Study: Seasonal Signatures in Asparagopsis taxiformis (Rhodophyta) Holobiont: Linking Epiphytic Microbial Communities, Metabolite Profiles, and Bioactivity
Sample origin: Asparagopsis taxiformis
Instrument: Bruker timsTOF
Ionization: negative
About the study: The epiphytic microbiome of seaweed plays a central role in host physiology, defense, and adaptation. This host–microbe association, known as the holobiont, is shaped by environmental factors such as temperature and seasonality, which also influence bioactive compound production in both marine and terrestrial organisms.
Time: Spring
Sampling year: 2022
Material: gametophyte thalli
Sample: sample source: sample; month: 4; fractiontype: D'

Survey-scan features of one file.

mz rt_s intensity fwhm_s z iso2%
290.8161 452 1.6e3 11 - -
140.9376 452 1.6e3 10 - -
696.5172 452 1.5e3 19 - -
546.9784 453 6.4e3 5 1 -
319.2278 453 6.0e3 15 - -
752.9200 453 5.5e3 8 - -
798.8682 453 4.8e3 12 - -
355.2126 453 4.4e3 7 - -
816.8674 453 4.0e3 8 - -
844.8553 453 3.8e3 8 - -
754.9177 453 2.0e3 8 - -
321.2433 455 4.0e3 15 - -
738.9250 455 3.7e3 12 - -
503.2288 455 3.7e3 8 - -
620.6582 455 1.7e3 13 - -
444.2102 455 1.5e3 7 - -
100.9866 455 1.2e3 6 - -
337.2384 456 3.9e3 16 - -
345.2467 456 2.8e3 10 - -
369.3007 456 2.6e3 10 - -
326.7519 456 1.7e3 14 - -
324.7544 456 1.7e3 18 - -
332.7281 456 1.5e3 6 - -
419.1517 456 1.2e3 8 - -
401.1495 458 5.3e3 10 - -
379.1675 458 4.4e3 8 - -
399.1514 458 4.4e3 10 - -
377.1693 458 4.2e3 8 - -
275.2015 458 3.0e3 11 - -
424.6534 458 2.3e3 8 - -
508.2185 459 6.9e3 7 1 -
381.2310 459 5.5e3 5 - -
385.2020 459 5.3e3 7 - -
295.1550 459 4.6e3 8 - -
507.1973 459 4.0e3 8 - -
489.2496 459 3.3e3 7 - -
527.2262 459 2.9e3 9 - -
281.1397 459 2.8e3 7 - -
313.2383 459 2.3e3 13 - -
422.6553 459 2.1e3 7 - -
646.6165 459 2.0e3 22 - -
676.6508 459 1.8e3 44 - -
463.2319 459 1.5e3 12 - -
460.6707 461 7.1e3 9 - -
458.6727 461 5.8e3 12 - -
462.6683 461 4.8e3 10 - -
560.6020 461 2.4e3 30 - -
674.6504 461 2.0e3 50 - -
672.6502 461 1.4e3 12 - -
111.0451 463 4.5e3 7 - -
291.1605 463 4.0e3 8 - -
242.7493 463 1.3e3 18 - -
425.2572 464 3.1e3 5 - -
510.7410 464 2.7e3 11 - -
512.7402 464 2.2e3 8 - -
249.1858 464 2.1e3 6 - -
784.5302 464 2.0e3 17 - -
508.7418 464 1.8e3 7 - -
788.5266 464 1.7e3 9 - -
289.1812 466 4.9e3 7 - -
416.9702 466 4.5e3 8 - -
321.2105 466 4.0e3 5 - -
658.2903 466 2.3e3 6 - -
726.5658 466 2.0e3 11 - -
616.6103 466 1.5e3 7 - -
488.2366 466 1.4e3 5 - -
420.9666 467 4.5e3 7 - -
392.8800 467 3.0e3 6 - -
752.5495 467 3.0e3 17 - -
519.2598 467 1.7e3 5 - -
741.0556 467 1.5e3 8 - -
618.6083 467 1.5e3 12 - -
385.2230 468 4.8e3 5 - -
325.2020 468 3.9e3 6 - -
357.2536 468 3.0e3 5 - -
469.2847 468 2.3e3 13 - -
832.4746 468 1.7e3 9 - -
750.5515 469 6.2e3 15 - -
626.8868 469 6.1e3 6 1 94
748.5530 469 5.4e3 18 - -
826.8803 469 4.4e3 13 - -
828.8784 469 4.1e3 13 - -
263.1655 469 4.0e3 6 - -
425.1558 469 3.4e3 10 - -
746.5556 469 3.1e3 18 - -
668.6271 469 2.9e3 10 - -
786.5287 469 2.3e3 15 - -
624.8898 469 2.2e3 10 - -
483.1138 469 2.1e3 9 - -
830.4779 469 2.0e3 14 - -
670.6287 469 2.0e3 8 - -
828.4783 469 1.8e3 11 - -
553.1020 469 1.7e3 6 - -
878.4634 469 1.6e3 10 - -
876.4659 469 1.6e3 8 - -
140.9780 469 1.4e3 20 - -
364.8856 470 6.4e3 5 - -
362.8879 470 3.5e3 5 - -
487.1307 470 3.0e3 7 - -
874.8657 470 2.8e3 13 - -
